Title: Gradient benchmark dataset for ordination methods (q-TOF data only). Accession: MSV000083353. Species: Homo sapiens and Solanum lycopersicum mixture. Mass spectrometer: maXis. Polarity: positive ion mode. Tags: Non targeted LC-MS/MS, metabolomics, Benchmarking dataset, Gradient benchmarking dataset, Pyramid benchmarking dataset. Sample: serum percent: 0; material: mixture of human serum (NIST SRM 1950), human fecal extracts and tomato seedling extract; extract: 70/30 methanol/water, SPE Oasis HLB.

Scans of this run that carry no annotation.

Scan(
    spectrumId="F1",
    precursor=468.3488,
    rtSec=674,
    ions=[(119.0864, 28), (165.0919, 35), (184.1728, 56), (186.0635, 276), (187.0670, 76), (188.0802, 30), (305.2806, 128), (306.2885, 45), (468.3554, 999)]
)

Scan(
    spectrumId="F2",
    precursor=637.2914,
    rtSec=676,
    ions=[(459.2170, 100), (473.2352, 137), (486.2391, 62), (549.2851, 72), (559.2689, 999), (560.2728, 470), (587.2682, 209), (588.2743, 105), (619.2905, 425), (620.2942, 283)]
)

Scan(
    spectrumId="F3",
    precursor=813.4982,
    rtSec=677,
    ions=[(180.1008, 138), (181.1052, 95), (184.0728, 999), (303.1674, 95), (304.1736, 80), (519.2926, 415), (520.2892, 118), (521.3156, 97), (535.2874, 210), (536.2963, 86)]
)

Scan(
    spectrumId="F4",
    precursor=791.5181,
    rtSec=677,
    ions=[(179.1464, 198), (184.0731, 196), (259.2083, 155), (277.2143, 326), (333.2437, 98), (335.2564, 999), (336.2647, 265), (351.2538, 275), (611.4711, 170), (612.4675, 133)]
)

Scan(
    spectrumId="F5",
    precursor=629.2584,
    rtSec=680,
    ions=[(121.1013, 399), (139.0458, 399), (147.1181, 450), (197.1287, 520), (209.1259, 427), (335.2584, 436), (351.2107, 647), (353.1632, 446), (517.3851, 999), (627.4576, 408)]
)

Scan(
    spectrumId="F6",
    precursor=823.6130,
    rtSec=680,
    ions=[(137.0535, 53), (184.0741, 90), (397.3066, 121), (423.3051, 999), (424.3026, 166), (425.3242, 82), (560.5117, 83)]
)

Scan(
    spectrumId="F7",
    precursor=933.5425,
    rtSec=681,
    ions=[(277.2137, 49), (313.2722, 116), (314.2806, 43), (351.2567, 38), (589.4752, 55), (590.4890, 59), (629.2674, 48), (655.3288, 135), (681.3385, 52), (933.5542, 999)]
)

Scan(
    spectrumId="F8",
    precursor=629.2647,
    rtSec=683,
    ions=[(109.0981, 285), (147.1136, 211), (149.1275, 228), (257.1800, 219), (311.1899, 184), (351.2550, 208), (373.1482, 188), (517.3848, 999), (519.4009, 270), (627.4615, 931)]
)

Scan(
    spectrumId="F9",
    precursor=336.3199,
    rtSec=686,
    ions=[(95.0493, 26), (95.0842, 56), (98.0586, 47), (107.0863, 25), (109.0989, 42), (126.0879, 29), (137.0958, 27), (210.1819, 31), (280.2635, 121), (336.3249, 999)]
)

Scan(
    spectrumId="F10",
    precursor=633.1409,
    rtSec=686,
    ions=[(225.0578, 45), (285.0102, 35), (287.0096, 47), (299.0630, 41), (301.0638, 43), (355.0709, 44), (356.0703, 42), (357.0669, 65), (358.0688, 58), (633.1492, 999)]
)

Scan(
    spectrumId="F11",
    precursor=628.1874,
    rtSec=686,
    ions=[(223.0632, 590), (225.0427, 362), (285.0091, 492), (299.0616, 580), (300.0623, 173), (355.0692, 999), (356.0692, 345), (357.0668, 165), (359.0271, 283), (371.1015, 122)]
)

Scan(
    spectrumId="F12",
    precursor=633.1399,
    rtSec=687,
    ions=[(223.0652, 453), (225.0479, 496), (285.0108, 397), (287.0061, 423), (299.0626, 644), (301.0599, 644), (355.0689, 493), (356.0685, 495), (357.0685, 999), (358.0651, 462)]
)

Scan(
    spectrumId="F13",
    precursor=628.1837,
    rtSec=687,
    ions=[(223.0635, 538), (224.0639, 128), (225.0427, 408), (285.0092, 562), (299.0608, 637), (300.0614, 182), (355.0697, 999), (356.0696, 306), (357.0685, 158), (359.0287, 246)]
)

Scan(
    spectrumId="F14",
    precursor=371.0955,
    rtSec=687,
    ions=[(266.9987, 241), (268.9792, 424), (269.9769, 98), (281.0495, 170), (283.0306, 141), (285.0083, 999), (286.0093, 181), (287.0055, 208), (299.0626, 448), (303.0186, 121)]
)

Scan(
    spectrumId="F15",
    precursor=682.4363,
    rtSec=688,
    ions=[(109.0997, 326), (138.0532, 390), (161.1318, 255), (187.1454, 357), (189.1620, 789), (201.1621, 501), (203.1784, 999), (213.1630, 270), (405.3517, 774), (527.3848, 449)]
)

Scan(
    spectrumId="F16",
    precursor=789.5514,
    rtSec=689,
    ions=[(184.0720, 38), (185.0760, 14), (219.1741, 16), (275.1976, 15), (337.2751, 13), (357.2724, 16), (397.2738, 39), (398.2731, 11), (415.2822, 49), (789.5624, 999)]
)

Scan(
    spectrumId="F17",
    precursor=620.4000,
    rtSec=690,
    ions=[(331.9528, 114), (393.9696, 208), (413.9755, 142), (415.9745, 126), (455.9873, 179), (475.9937, 218), (477.9897, 372), (540.0059, 999), (541.0098, 115), (558.0172, 327)]
)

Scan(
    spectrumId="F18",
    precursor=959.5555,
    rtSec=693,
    ions=[(123.0425, 6), (336.2671, 9), (519.2990, 7), (596.4810, 6), (681.3451, 124), (682.3547, 45), (683.3427, 11), (789.5701, 20), (797.5196, 23), (959.5692, 999)]
)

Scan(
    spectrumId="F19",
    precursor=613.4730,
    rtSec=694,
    ions=[(109.0990, 175), (133.0994, 177), (135.1151, 204), (147.1158, 211), (259.2038, 237), (261.2218, 312), (335.2573, 470), (337.2704, 199), (595.4727, 177), (613.4806, 999)]
)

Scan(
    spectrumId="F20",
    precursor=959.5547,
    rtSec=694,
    ions=[(335.2576, 9), (336.2612, 5), (347.0958, 5), (519.2886, 8), (681.3444, 107), (682.3500, 44), (683.3492, 5), (797.5206, 16), (798.5202, 9), (959.5689, 999)]
)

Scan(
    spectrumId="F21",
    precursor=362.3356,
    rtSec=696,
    ions=[(93.0709, 49), (95.0822, 101), (98.0596, 68), (110.0555, 64), (112.0750, 52), (123.0751, 68), (154.1235, 88), (179.1438, 58), (306.2774, 80), (362.3396, 999)]
)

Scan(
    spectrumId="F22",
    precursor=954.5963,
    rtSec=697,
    ions=[(243.2097, 67), (259.2032, 104), (261.2180, 136), (333.2405, 113), (335.2575, 999), (336.2628, 258), (337.2729, 129), (595.4740, 135), (613.4814, 188), (681.3442, 95)]
)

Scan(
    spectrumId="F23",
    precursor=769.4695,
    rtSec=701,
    ions=[(181.0797, 130), (184.0724, 885), (237.1097, 122), (342.2837, 164), (357.2730, 266), (463.2881, 137), (489.2487, 239), (491.2694, 143), (519.2871, 175), (767.4708, 999)]
)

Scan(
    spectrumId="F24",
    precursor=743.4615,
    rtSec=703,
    ions=[(107.0813, 85), (184.0732, 369), (307.2271, 71), (308.2266, 70), (491.2593, 288), (492.2747, 104), (493.2751, 111), (601.5095, 73), (603.5215, 59), (743.4673, 999)]
)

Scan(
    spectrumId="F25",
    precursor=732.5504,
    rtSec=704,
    ions=[(184.0726, 999), (185.0768, 112), (262.2522, 144), (263.2505, 58), (280.2628, 198), (298.2750, 79), (534.4890, 108), (552.5006, 448), (553.5043, 188), (570.5107, 93)]
)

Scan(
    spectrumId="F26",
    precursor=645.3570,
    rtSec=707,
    ions=[(205.0821, 73), (282.2784, 999), (283.2852, 299), (286.0246, 263), (288.0238, 75), (318.0539, 279), (319.0528, 99), (346.0914, 99), (364.0863, 88), (643.2914, 115)]
)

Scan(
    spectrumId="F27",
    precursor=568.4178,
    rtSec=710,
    ions=[(119.0831, 598), (133.0997, 458), (145.1001, 999), (157.0999, 604), (171.1164, 585), (173.1317, 455), (185.1312, 468), (197.1319, 537), (209.1330, 509), (211.1475, 522)]
)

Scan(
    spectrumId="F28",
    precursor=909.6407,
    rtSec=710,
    ions=[(151.1474, 41), (305.9795, 122), (520.2118, 34), (909.6492, 999)]
)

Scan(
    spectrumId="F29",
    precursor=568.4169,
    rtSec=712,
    ions=[(119.0839, 584), (133.0998, 572), (145.0996, 999), (157.1002, 639), (159.1160, 523), (171.1158, 500), (173.1315, 527), (185.1311, 510), (197.1316, 701), (209.1319, 527)]
)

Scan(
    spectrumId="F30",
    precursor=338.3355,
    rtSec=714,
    ions=[(95.0837, 504), (97.1000, 589), (100.0727, 411), (107.0838, 772), (109.0999, 447), (111.0784, 368), (114.0890, 517), (121.1000, 550), (135.1159, 999), (149.1314, 705)]
)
